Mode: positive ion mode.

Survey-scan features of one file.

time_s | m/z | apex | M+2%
886 | 558.491 | 2.1e1 | -
886 | 583.583 | 1.7e1 | -
886 | 603.561 | 1.5e1 | -
886 | 246.881 | 1.3e1 | -
886 | 622.602 | 3.3e1 | -
886 | 606.598 | 3.0e1 | -
886 | 544.486 | 2.5e1 | -
886 | 644.604 | 1.7e1 | -
886 | 456.450 | 1.6e1 | -
886 | 652.663 | 1.6e1 | -
887 | 600.556 | 1.5e1 | -
887 | 706.680 | 1.1e1 | -
887 | 562.534 | 3.7e1 | -
887 | 624.646 | 2.3e1 | -
887 | 369.249 | 1.3e1 | -
887 | 438.388 | 1.0e1 | -
887 | 457.450 | 8.1e0 | -
888 | 466.440 | 2.4e1 | -
888 | 661.651 | 1.6e1 | -
888 | 536.503 | 4.1e1 | -
888 | 610.628 | 2.5e1 | -
888 | 577.548 | 1.6e1 | -
888 | 535.500 | 1.3e1 | -
889 | 243.879 | 5.9e1 | -
889 | 532.478 | 4.3e1 | -
889 | 620.604 | 3.5e1 | -
889 | 604.563 | 3.4e1 | -
889 | 546.498 | 3.3e1 | -
889 | 618.583 | 2.6e1 | -
889 | 526.531 | 2.3e1 | -
889 | 137.963 | 1.4e1 | -
889 | 649.612 | 1.0e1 | -
889 | 284.904 | 3.6e1 | -
889 | 591.561 | 1.7e1 | -
889 | 143.069 | 1.7e1 | -
889 | 450.407 | 1.0e1 | -
889 | 485.483 | 1.0e1 | -
890 | 564.546 | 3.9e1 | -
890 | 497.474 | 2.2e1 | -
890 | 521.487 | 2.0e1 | -
890 | 158.957 | 1.5e1 | -
890 | 706.713 | 1.2e1 | -
890 | 689.663 | 8.1e0 | -
890 | 576.538 | 4.0e1 | -
890 | 578.554 | 3.8e1 | -
890 | 496.479 | 3.5e1 | -
890 | 145.956 | 2.9e1 | -
890 | 602.554 | 2.3e1 | -
890 | 676.663 | 1.6e1 | -
890 | 589.549 | 1.1e1 | -
891 | 470.461 | 3.4e1 | -
891 | 554.561 | 3.3e1 | -
891 | 113.015 | 3.2e1 | -
891 | 590.545 | 3.2e1 | -
891 | 609.598 | 1.7e1 | -
891 | 614.538 | 1.5e1 | -
891 | 100.959 | 1.1e1 | -
891 | 594.597 | 4.4e1 | -
891 | 536.520 | 4.2e1 | -
891 | 142.990 | 2.7e1 | -
891 | 286.899 | 1.2e1 | -
891 | 704.679 | 1.1e1 | -
892 | 662.643 | 2.6e1 | -
892 | 505.245 | 2.3e1 | -
892 | 125.967 | 1.3e1 | -
892 | 659.625 | 1.2e1 | -
892 | 653.642 | 1.2e1 | -
892 | 479.429 | 9.7e0 | -
892 | 520.481 | 4.3e1 | -
892 | 552.543 | 3.8e1 | -
892 | 634.606 | 3.6e1 | -
892 | 544.472 | 1.9e1 | -
892 | 456.450 | 1.9e1 | -
892 | 600.553 | 1.7e1 | -
892 | 700.664 | 1.1e1 | -
892 | 256.911 | 1.1e1 | -
892 | 185.988 | 9.8e0 | -
893 | 480.447 | 3.2e1 | -
893 | 521.475 | 2.8e1 | -
893 | 646.616 | 2.7e1 | -
893 | 525.518 | 2.1e1 | -
893 | 495.465 | 2.1e1 | -
893 | 601.535 | 1.1e1 | -
893 | 598.577 | 1.6e1 | -
894 | 564.532 | 4.8e1 | -
894 | 282.276 | 3.8e1 | -
894 | 570.482 | 2.1e1 | -
894 | 658.619 | 1.9e1 | -
894 | 563.528 | 1.7e1 | -
894 | 101.070 | 3.7e1 | -
894 | 498.498 | 3.0e1 | -
894 | 568.574 | 3.0e1 | -
894 | 556.579 | 1.7e1 | -
895 | 481.460 | 1.5e1 | -
895 | 670.625 | 1.4e1 | -
895 | 569.558 | 1.1e1 | -
896 | 562.529 | 4.1e1 | -
896 | 578.566 | 3.8e1 | -
896 | 524.503 | 3.8e1 | -
896 | 492.449 | 3.1e1 | -
896 | 453.779 | 1.6e1 | -
896 | 494.472 | 4.3e1 | -
896 | 606.588 | 4.1e1 | -
896 | 506.465 | 4.0e1 | -
896 | 313.268 | 4.0e1 | -
896 | 634.622 | 3.1e1 | -
896 | 630.582 | 2.8e1 | -
896 | 644.601 | 2.3e1 | -
896 | 533.483 | 1.5e1 | -
896 | 765.478 | 1.3e1 | -
896 | 707.475 | 9.9e0 | -
897 | 580.571 | 4.3e1 | -
897 | 115.962 | 3.1e1 | -
897 | 504.445 | 2.9e1 | -
897 | 284.909 | 2.9e1 | -
897 | 454.439 | 2.5e1 | -
897 | 688.663 | 2.3e1 | -
897 | 676.654 | 1.8e1 | -
897 | 703.660 | 9.1e0 | -
897 | 450.424 | 1.1e1 | -
898 | 600.544 | 2.3e1 | -
898 | 633.608 | 2.2e1 | -
898 | 603.556 | 2.0e1 | -
898 | 302.892 | 1.6e1 | -
898 | 728.709 | 1.2e1 | -
898 | 620.605 | 4.2e1 | -
898 | 602.554 | 2.7e1 | -
898 | 492.440 | 2.5e1 | -
898 | 623.611 | 1.6e1 | -
898 | 619.417 | 1.1e1 | -
899 | 560.504 | 3.4e1 | -
899 | 595.577 | 1.9e1 | -
899 | 101.964 | 1.6e1 | -
899 | 685.622 | 1.2e1 | -
899 | 568.576 | 4.3e1 | -
899 | 546.494 | 4.2e1 | -
899 | 540.542 | 3.5e1 | -
899 | 498.490 | 3.4e1 | -
899 | 710.598 | 9.1e0 | -
900 | 534.496 | 5.3e1 | -
900 | 482.460 | 3.7e1 | -
900 | 596.588 | 3.4e1 | -
900 | 115.967 | 3.1e1 | -
900 | 141.958 | 2.8e1 | -
900 | 648.624 | 2.7e1 | -
900 | 611.630 | 1.8e1 | -
900 | 625.637 | 1.8e1 | -
900 | 623.632 | 1.7e1 | -
900 | 603.390 | 1.3e1 | -
900 | 552.536 | 5.3e1 | -
900 | 562.521 | 4.7e1 | -
900 | 566.555 | 4.7e1 | -
900 | 606.581 | 3.8e1 | -
900 | 612.546 | 2.8e1 | -
900 | 533.468 | 2.4e1 | -
900 | 544.485 | 2.3e1 | -
900 | 509.486 | 2.3e1 | -
900 | 605.592 | 2.2e1 | -
900 | 493.442 | 1.3e1 | -
901 | 562.537 | 6.3e1 | -
901 | 582.593 | 4.6e1 | -
901 | 574.535 | 3.8e1 | -
901 | 142.986 | 3.3e1 | -
901 | 644.602 | 2.6e1 | -
901 | 674.645 | 2.4e1 | -
901 | 507.469 | 2.0e1 | -
901 | 594.592 | 4.9e1 | -
901 | 624.646 | 3.6e1 | -
901 | 245.878 | 3.3e1 | -
901 | 519.465 | 2.2e1 | -
901 | 466.430 | 2.2e1 | -
901 | 143.069 | 2.0e1 | -
901 | 117.960 | 1.9e1 | -
901 | 156.986 | 1.2e1 | -
901 | 111.776 | 9.7e0 | -
901 | 698.651 | 9.1e0 | -
902 | 494.464 | 5.1e1 | -
902 | 614.551 | 2.5e1 | -
902 | 483.461 | 2.3e1 | -
902 | 690.679 | 2.2e1 | -
902 | 555.570 | 2.0e1 | -
902 | 500.511 | 2.0e1 | -
902 | 659.624 | 1.5e1 | -
902 | 508.267 | 1.3e1 | -
902 | 629.576 | 1.2e1 | -
902 | 186.976 | 5.7e1 | -
902 | 520.481 | 5.4e1 | -
902 | 622.618 | 3.7e1 | -
902 | 511.504 | 2.1e1 | -
902 | 185.989 | 1.1e1 | -
903 | 536.508 | 6.3e1 | -
903 | 510.491 | 5.3e1 | -
903 | 554.552 | 4.8e1 | -
903 | 549.521 | 2.6e1 | -
903 | 551.525 | 2.6e1 | -
903 | 478.444 | 2.3e1 | -
903 | 113.518 | 1.7e1 | -
903 | 694.709 | 1.3e1 | -
903 | 167.986 | 1.2e1 | -
903 | 555.425 | 1.1e1 | -
903 | 154.966 | 9.1e0 | -
903 | 603.381 | 1.9e1 | -
903 | 513.516 | 1.6e1 | -
903 | 765.447 | 1.2e1 | -
903 | 113.512 | 1.2e1 | -
904 | 508.479 | 6.1e1 | -
904 | 186.980 | 4.9e1 | -
904 | 157.083 | 4.6e1 | -
904 | 284.913 | 3.1e1 | -
904 | 686.655 | 2.4e1 | -
904 | 615.567 | 1.8e1 | -
904 | 575.529 | 1.6e1 | -
904 | 540.547 | 4.2e1 | -
904 | 518.458 | 3.9e1 | -
904 | 600.548 | 2.7e1 | -
904 | 584.597 | 2.0e1 | -
904 | 637.635 | 1.9e1 | -
905 | 510.499 | 6.4e1 | -
905 | 138.974 | 3.8e1 | -
905 | 110.017 | 2.8e1 | -
905 | 672.628 | 2.6e1 | -
905 | 706.691 | 2.3e1 | -
905 | 527.529 | 2.1e1 | -
905 | 110.964 | 8.1e0 | -
905 | 578.553 | 5.4e1 | -
905 | 552.535 | 4.6e1 | -
905 | 553.529 | 3.2e1 | -
905 | 537.500 | 2.8e1 | -
905 | 454.436 | 2.3e1 | -
905 | 113.961 | 1.8e1 | -
906 | 534.489 | 6.2e1 | -
906 | 630.593 | 3.2e1 | -
906 | 758.553 | 2.2e1 | -
906 | 559.370 | 2.0e1 | -
906 | 645.593 | 1.6e1 | -
906 | 604.580 | 3.9e1 | -
906 | 480.448 | 3.9e1 | -
906 | 591.556 | 2.7e1 | -
906 | 547.499 | 2.1e1 | -
906 | 100.960 | 2.1e1 | -
906 | 645.610 | 2.0e1 | -
906 | 158.967 | 1.7e1 | -
907 | 549.509 | 2.9e1 | -
907 | 495.461 | 2.2e1 | -
907 | 112.078 | 1.1e1 | -
907 | 172.983 | 9.1e0 | -
907 | 576.535 | 5.6e1 | -
907 | 532.482 | 4.8e1 | -
907 | 141.953 | 2.8e1 | -
907 | 470.456 | 2.6e1 | -
907 | 621.600 | 2.6e1 | -
907 | 286.905 | 1.9e1 | -
907 | 640.672 | 1.3e1 | -
908 | 590.562 | 4.9e1 | -
908 | 509.480 | 3.6e1 | -
908 | 624.628 | 3.5e1 | -
908 | 468.446 | 3.4e1 | -
908 | 544.481 | 3.1e1 | -
908 | 649.639 | 2.6e1 | -
908 | 100.954 | 2.2e1 | -
908 | 143.064 | 2.2e1 | -
908 | 504.445 | 2.1e1 | -
908 | 589.552 | 1.8e1 | -
908 | 657.631 | 1.7e1 | -
908 | 483.481 | 1.6e1 | -
908 | 101.068 | 5.8e1 | -
908 | 560.516 | 5.7e1 | -
908 | 482.471 | 5.0e1 | -
908 | 546.497 | 4.8e1 | -
908 | 596.605 | 4.8e1 | -
908 | 553.554 | 3.2e1 | -
908 | 442.439 | 1.9e1 | -
908 | 481.455 | 1.3e1 | -
909 | 496.482 | 6.3e1 | -
909 | 506.462 | 4.8e1 | -
909 | 610.609 | 3.7e1 | -
909 | 648.621 | 3.6e1 | -
909 | 523.500 | 3.3e1 | -
909 | 586.530 | 2.8e1 | -
909 | 577.550 | 2.8e1 | -
909 | 542.554 | 2.2e1 | -
909 | 571.475 | 1.8e1 | -
909 | 313.902 | 1.8e1 | -
909 | 125.970 | 1.3e1 | -
909 | 622.611 | 4.6e1 | -
909 | 650.641 | 4.5e1 | -
909 | 647.622 | 2.7e1 | -
909 | 569.571 | 2.2e1 | -
909 | 167.984 | 2.1e1 | -
909 | 256.913 | 1.9e1 | -
909 | 643.590 | 1.5e1 | -
909 | 493.449 | 1.4e1 | -
909 | 105.952 | 1.0e1 | -
910 | 512.510 | 4.3e1 | -
910 | 581.570 | 2.3e1 | -
910 | 661.631 | 2.1e1 | -
910 | 726.677 | 1.6e1 | -
910 | 498.494 | 4.9e1 | -
910 | 574.518 | 4.5e1 | -
910 | 664.657 | 2.7e1 | -
910 | 113.963 | 2.0e1 | -
910 | 691.685 | 1.5e1 | -
910 | 286.901 | 1.3e1 | -
911 | 568.573 | 5.4e1 | -
911 | 507.263 | 4.8e1 | -
911 | 101.008 | 3.1e1 | -
911 | 686.633 | 2.9e1 | -
911 | 591.571 | 2.7e1 | -
911 | 673.638 | 2.2e1 | -
911 | 679.691 | 1.9e1 | -
911 | 702.683 | 1.6e1 | -
911 | 578.549 | 6.5e1 | -
911 | 526.520 | 5.2e1 | -
911 | 632.599 | 4.7e1 | -
911 | 146.979 | 3.2e1 | -
911 | 561.518 | 2.5e1 | -
911 | 495.471 | 2.0e1 | -
911 | 529.246 | 1.3e1 | -
912 | 186.978 | 6.2e1 | -
912 | 115.963 | 5.7e1 | -
912 | 646.621 | 4.6e1 | -
912 | 607.600 | 3.1e1 | -
912 | 628.541 | 2.7e1 | -
912 | 684.613 | 1.4e1 | -
912 | 245.873 | 2.8e1 | -
912 | 507.458 | 2.3e1 | -
912 | 663.665 | 2.0e1 | -
912 | 685.650 | 1.0e1 | -
912 | 111.948 | 1.0e1 | -
913 | 534.500 | 6.5e1 | -
913 | 560.511 | 6.0e1 | -
913 | 530.469 | 2.2e1 | -
913 | 644.598 | 3.7e1 | -
913 | 565.539 | 3.7e1 | -
913 | 492.435 | 3.5e1 | -
913 | 647.635 | 3.3e1 | -
913 | 589.538 | 2.8e1 | -
913 | 575.514 | 2.8e1 | -
913 | 642.595 | 2.7e1 | -
913 | 456.451 | 2.5e1 | -
913 | 101.965 | 1.9e1 | -
913 | 547.504 | 1.9e1 | -
913 | 485.482 | 1.5e1 | -
914 | 574.526 | 6.1e1 | -
914 | 145.955 | 5.4e1 | -
914 | 551.534 | 3.6e1 | -
914 | 635.622 | 3.5e1 | -
914 | 537.513 | 3.3e1 | -
914 | 313.894 | 2.0e1 | -
914 | 519.464 | 1.8e1 | -
914 | 167.981 | 1.2e1 | -
914 | 444.437 | 9.6e0 | -
914 | 534.495 | 6.5e1 | -
914 | 520.481 | 6.2e1 | -
914 | 223.987 | 5.4e1 | -
914 | 662.658 | 4.1e1 | -
914 | 138.976 | 3.8e1 | -
914 | 595.598 | 3.5e1 | -
914 | 581.579 | 2.8e1 | -
915 | 608.610 | 5.3e1 | -
915 | 484.478 | 3.9e1 | -
915 | 523.493 | 3.4e1 | -
915 | 494.793 | 2.3e1 | -
915 | 494.460 | 5.8e1 | -
915 | 560.501 | 5.3e1 | -
915 | 588.542 | 5.2e1 | -
915 | 616.572 | 4.4e1 | -
915 | 142.989 | 4.1e1 | -
915 | 674.661 | 3.3e1 | -
915 | 686.656 | 2.9e1 | -
915 | 341.271 | 1.4e1 | -
916 | 632.607 | 4.8e1 | -
916 | 482.466 | 4.8e1 | -
916 | 637.627 | 2.5e1 | -
916 | 100.955 | 2.1e1 | -
916 | 137.960 | 1.4e1 | -
916 | 618.593 | 5.4e1 | -
916 | 142.986 | 4.1e1 | -
916 | 471.323 | 4.1e1 | -
916 | 549.509 | 3.1e1 | -
916 | 712.665 | 1.8e1 | -
917 | 620.598 | 5.1e1 | -
917 | 468.449 | 3.5e1 | -
917 | 674.661 | 3.3e1 | -
917 | 547.490 | 2.4e1 | -
917 | 454.432 | 2.2e1 | -
917 | 612.631 | 2.1e1 | -
917 | 499.498 | 1.8e1 | -
917 | 496.479 | 6.0e1 | -
917 | 100.010 | 5.7e1 | -
917 | 506.466 | 4.6e1 | -
917 | 114.013 | 2.8e1 | -
917 | 556.559 | 2.6e1 | -
917 | 714.675 | 2.4e1 | -
918 | 658.614 | 3.3e1 | -
918 | 103.956 | 2.2e1 | -
918 | 611.626 | 2.2e1 | -
918 | 689.684 | 2.1e1 | -
918 | 188.977 | 1.5e1 | -
918 | 710.652 | 1.3e1 | -
